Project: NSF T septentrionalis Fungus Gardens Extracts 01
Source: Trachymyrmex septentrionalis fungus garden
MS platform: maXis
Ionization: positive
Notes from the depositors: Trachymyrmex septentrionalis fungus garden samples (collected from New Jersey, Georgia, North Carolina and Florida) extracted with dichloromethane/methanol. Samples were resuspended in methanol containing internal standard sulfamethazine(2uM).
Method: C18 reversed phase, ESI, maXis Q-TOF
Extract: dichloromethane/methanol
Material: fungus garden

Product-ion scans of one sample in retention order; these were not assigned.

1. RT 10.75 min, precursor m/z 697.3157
ions <- data.frame(mz = c(362.3403, 424.1383, 363.3437, 529.3347, 425.1437, 694.4305, 511.2675, 694.6058, 530.3709, 474.3179),
  intensity = c(100.0, 71.1, 34.9, 32.7, 20.4, 17.2, 15.3, 14.4, 13.1, 11.5))

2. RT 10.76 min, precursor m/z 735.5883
ions <- data.frame(mz = c(391.2592, 521.3987, 392.2737, 735.5884, 522.3864, 733.4152, 251.1414, 409.2654, 652.5417, 732.4174),
  intensity = c(100.0, 64.5, 47.4, 30.2, 23.0, 22.3, 18.9, 17.7, 17.2, 16.0))

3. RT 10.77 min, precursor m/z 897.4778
ions <- data.frame(mz = c(563.2309, 619.2933, 564.2288, 415.1723, 675.3604, 620.3043, 676.3729, 621.2917, 731.4168, 677.3651),
  intensity = c(100.0, 84.3, 51.8, 40.8, 33.3, 26.7, 25.4, 20.2, 18.7, 13.3))

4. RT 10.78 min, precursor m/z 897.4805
ions <- data.frame(mz = c(563.2269, 619.2968, 676.3521, 675.3703, 564.2260, 620.2850, 675.3341, 416.1777, 205.1180, 732.4161),
  intensity = c(100.0, 60.2, 35.8, 29.5, 19.7, 19.5, 16.4, 15.5, 12.2, 11.5))

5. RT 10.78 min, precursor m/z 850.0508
ions <- data.frame(mz = c(808.0056, 809.0014, 360.0315, 808.8726, 223.0577, 676.1686, 453.4093, 810.0342, 618.4319, 574.0136),
  intensity = c(100.0, 14.3, 13.3, 11.6, 10.3, 10.3, 6.7, 6.7, 6.1, 5.4))

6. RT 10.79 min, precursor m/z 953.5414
ions <- data.frame(mz = c(563.2324, 675.3476, 619.2828, 564.2283, 620.3057, 732.4152, 731.4180, 676.3590, 415.1790, 621.2944),
  intensity = c(100.0, 57.3, 46.2, 45.7, 25.9, 25.4, 21.3, 20.1, 16.9, 16.7))

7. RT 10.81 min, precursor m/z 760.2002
ions <- data.frame(mz = c(355.0679, 285.0137, 356.0715, 299.0627, 429.0869, 225.0435, 300.0635, 342.0155, 360.0320, 281.0482),
  intensity = c(100.0, 34.4, 28.9, 27.9, 27.1, 26.6, 25.1, 20.2, 20.2, 19.8))

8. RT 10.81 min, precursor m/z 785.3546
ions <- data.frame(mz = c(309.2770, 563.2285, 619.2863, 310.2757, 184.0731, 564.2308, 416.1703, 415.1781, 311.1743, 711.2531),
  intensity = c(100.0, 58.2, 43.5, 30.2, 26.2, 20.9, 17.4, 15.7, 15.4, 13.1))

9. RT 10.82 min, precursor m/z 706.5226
ions <- data.frame(mz = c(691.4875, 706.5281, 692.4853, 579.3481, 594.3979, 453.2200, 225.0370, 565.3584, 327.0729, 704.5142),
  intensity = c(100.0, 74.0, 65.3, 60.7, 59.7, 50.9, 30.5, 28.5, 28.4, 27.0))

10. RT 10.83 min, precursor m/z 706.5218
ions <- data.frame(mz = c(691.4863, 706.5209, 565.3520, 579.3599, 704.6412, 580.3643, 692.5195, 357.0662, 454.2245, 474.3254),
  intensity = c(100.0, 42.8, 35.2, 24.2, 19.4, 18.0, 16.9, 15.7, 13.4, 10.5))

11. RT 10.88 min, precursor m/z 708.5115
ions <- data.frame(mz = c(691.4885, 579.3581, 565.3436, 692.4851, 566.3430, 693.4859, 706.5593, 328.0860, 705.4998, 706.5233),
  intensity = c(100.0, 54.3, 54.2, 45.8, 27.8, 19.2, 12.5, 11.7, 11.6, 11.6))

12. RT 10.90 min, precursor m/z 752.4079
ions <- data.frame(mz = c(709.3795, 711.3804, 710.3832, 712.3776, 692.4985, 713.3806, 691.4824, 565.3406, 579.3628, 575.4905),
  intensity = c(100.0, 58.3, 42.4, 15.2, 6.7, 5.4, 4.8, 4.6, 4.4, 2.9))
